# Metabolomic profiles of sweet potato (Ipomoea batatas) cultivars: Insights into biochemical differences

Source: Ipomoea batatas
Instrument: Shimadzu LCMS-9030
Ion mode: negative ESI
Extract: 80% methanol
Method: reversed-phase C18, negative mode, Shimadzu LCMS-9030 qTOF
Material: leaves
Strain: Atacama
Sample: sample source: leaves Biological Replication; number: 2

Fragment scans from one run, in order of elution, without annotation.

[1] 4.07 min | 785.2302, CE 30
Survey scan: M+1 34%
- 173.0428   4.8
- 267.0910   100.0
- 268.0942   23.5
- 269.0898   28.3
- 395.0117   4.2

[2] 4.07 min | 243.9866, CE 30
- 149.0054   74.8
- 214.0255   100.0
- 227.0369   78.1
- 242.0233   55.5

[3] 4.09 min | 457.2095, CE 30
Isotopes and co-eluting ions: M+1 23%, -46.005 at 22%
- 173.0447   100.0

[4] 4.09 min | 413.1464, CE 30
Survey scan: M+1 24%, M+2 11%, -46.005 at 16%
- 163.0758   100.0

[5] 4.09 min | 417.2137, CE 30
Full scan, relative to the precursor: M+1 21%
- 205.0505   100.0
- 314.0444   57.3

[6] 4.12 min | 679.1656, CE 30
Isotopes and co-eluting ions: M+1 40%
- 135.0468   10.5
- 165.9895   9.3
- 173.0462   35.5
- 179.0353   61.2
- 191.0557   9.1
- 343.0821   31.8
- 354.0915   10.2
- 485.1097   22.7
- 517.1382   100.0
- 635.2775   12.2

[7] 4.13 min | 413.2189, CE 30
- 101.0232   100.0

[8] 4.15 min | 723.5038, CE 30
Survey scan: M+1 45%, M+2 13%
- 451.3315   2.4
- 677.3373   2.9
- 677.3776   2.2
- 677.4986   100.0

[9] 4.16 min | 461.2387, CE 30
- 137.0230   100.0
- 161.0239   83.3

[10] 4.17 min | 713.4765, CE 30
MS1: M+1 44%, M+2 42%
- 507.2802   2.8
- 677.5030   9.4
- 713.4763   100.0

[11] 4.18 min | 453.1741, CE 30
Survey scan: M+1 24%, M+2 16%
- 133.0293   16.8
- 135.0450   14.7
- 161.0240   100.0
- 192.0436   8.8
- 193.0510   18.9
- 203.0827   41.6
- 244.1553   29.2
- 329.2264   8.1
- 373.2138   87.4
- 453.1739   29.4

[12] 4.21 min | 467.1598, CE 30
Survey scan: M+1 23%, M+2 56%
- 131.0346   2.9
- 135.0439   4.0
- 193.0499   5.2
- 241.0027   5.6
- 467.1617   100.0
